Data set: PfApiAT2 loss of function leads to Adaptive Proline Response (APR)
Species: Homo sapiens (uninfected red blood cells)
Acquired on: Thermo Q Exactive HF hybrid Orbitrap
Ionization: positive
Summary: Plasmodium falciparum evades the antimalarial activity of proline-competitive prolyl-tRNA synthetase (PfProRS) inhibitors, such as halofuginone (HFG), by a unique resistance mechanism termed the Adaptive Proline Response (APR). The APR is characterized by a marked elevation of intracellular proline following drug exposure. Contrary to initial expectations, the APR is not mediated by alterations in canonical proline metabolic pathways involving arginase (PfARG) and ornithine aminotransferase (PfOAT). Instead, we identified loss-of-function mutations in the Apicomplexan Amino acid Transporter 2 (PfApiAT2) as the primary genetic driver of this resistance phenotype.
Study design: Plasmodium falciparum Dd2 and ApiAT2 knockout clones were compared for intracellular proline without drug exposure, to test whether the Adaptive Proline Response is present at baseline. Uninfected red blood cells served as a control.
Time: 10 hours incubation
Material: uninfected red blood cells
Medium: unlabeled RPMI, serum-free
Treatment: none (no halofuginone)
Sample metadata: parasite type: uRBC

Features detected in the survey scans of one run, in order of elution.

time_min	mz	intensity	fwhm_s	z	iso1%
14.48	688.636	2.7e5	2	-	-
14.49	702.549	3.9e5	7	-	-
14.49	772.452	6.3e5	5	-	-
14.49	735.574	3.0e5	2	-	-
14.49	702.367	3.0e5	2	-	-
14.49	773.650	3.5e5	1	-	-
14.50	721.192	3.5e5	2	-	-
14.50	771.799	2.7e5	2	-	-
14.50	735.766	8.7e5	2	-	-
14.50	772.401	4.8e5	2	1	26
14.51	702.595	3.1e5	4	-	-
14.51	721.429	2.5e5	11	-	-
14.51	772.352	5.4e5	2	-	-
14.51	702.321	3.3e5	5	-	-
14.51	773.751	2.6e5	4	-	-
14.52	773.553	2.9e5	3	-	-
14.52	797.367	2.5e5	4	-	-
14.52	672.003	3.7e5	2	-	-
14.53	735.718	4.6e5	3	-	-
14.53	735.670	4.4e5	4	-	-
14.53	787.806	3.0e5	3	-	-
14.53	214.081	2.8e5	9	-	-
14.53	721.999	2.5e5	2	-	-
14.53	702.366	4.0e5	2	-	-
14.53	702.276	2.4e5	2	1	56
14.55	735.908	5.9e5	4	-	-
14.55	702.413	5.4e5	7	-	-
14.55	797.262	3.5e5	2	-	-
14.55	772.803	3.0e5	4	-	-
14.55	736.812	2.6e5	2	-	-
14.55	796.841	2.6e5	3	-	-
14.56	772.552	7.2e5	5	-	-
14.56	721.379	2.8e5	3	-	-
14.56	671.872	2.6e5	2	-	-
14.56	735.860	9.1e5	1	-	-
14.56	702.230	3.3e5	2	2	48
14.57	772.853	2.5e5	2	-	-
14.58	772.903	3.8e5	2	-	-
14.58	736.905	2.9e5	2	-	-
14.58	735.002	2.5e5	2	-	-
14.59	702.457	5.4e5	1	-	-
14.59	721.238	3.0e5	2	-	-
14.59	796.999	4.2e5	4	-	-
14.59	688.592	3.1e5	2	-	-
14.60	735.955	3.7e5	2	-	-
14.60	736.862	2.8e5	2	-	-
14.60	797.052	3.4e5	3	-	-
14.60	774.749	2.7e5	1	-	-
14.61	797.105	5.3e5	1	1	28
14.62	735.860	6.4e5	2	-	-
14.62	772.652	7.4e5	2	1	20
14.62	772.752	5.5e5	2	-	-
14.62	757.349	5.4e5	3	-	-
14.62	796.893	3.6e5	2	-	-
14.62	702.595	3.4e5	2	-	-
14.62	721.382	3.0e5	4	-	-
14.62	757.450	2.9e5	3	-	-
14.63	757.400	4.2e5	4	-	-
14.63	721.335	3.6e5	3	-	-
14.64	186.213	2.5e5	6	-	-
14.64	772.703	5.7e5	1	-	-
14.64	797.312	4.2e5	1	-	-
14.64	772.353	2.9e5	2	2	98
14.65	757.549	2.9e5	2	-	-
14.65	797.209	2.8e5	2	-	-
14.66	797.264	3.3e5	2	-	-
14.68	772.702	4.5e5	2	-	-
14.68	797.157	3.6e5	2	-	-
14.68	214.100	3.4e5	57	-	-
14.69	721.285	3.4e5	3	-	-
14.69	721.144	3.2e5	3	3	90
14.70	772.502	6.4e5	1	-	-
14.70	186.213	2.5e5	3	-	-
14.70	735.908	4.5e5	2	-	-
14.70	757.149	3.7e5	2	-	-
14.72	735.718	3.4e5	2	-	-
14.72	736.099	2.9e5	2	-	-
14.72	757.247	4.2e5	2	-	-
14.72	214.079	3.2e5	42	-	-
14.72	186.213	2.9e5	2	-	-
14.73	735.956	2.8e5	2	-	-
14.74	735.861	2.9e5	2	-	-
14.74	796.947	2.9e5	4	-	-
14.74	702.366	2.8e5	5	-	-
14.74	757.199	2.8e5	3	-	-
14.77	757.150	3.6e5	1	-	-
14.78	75.100	5.1e5	14	-	-
14.78	797.103	3.5e5	2	-	-
14.78	772.704	3.5e5	1	-	-
14.78	757.299	4.1e5	1	-	-
14.79	118.065	6.5e5	17	-	-
14.79	797.264	3.4e5	3	-	-
14.79	757.099	2.9e5	4	-	-
14.80	186.213	3.1e5	7	-	-
14.80	796.946	4.0e5	2	-	-
14.80	797.103	3.5e5	3	-	-
14.81	796.892	2.9e5	2	-	-
14.81	797.211	2.8e5	3	-	-
14.82	797.052	3.7e5	2	-	-
14.82	772.553	2.7e5	3	-	-
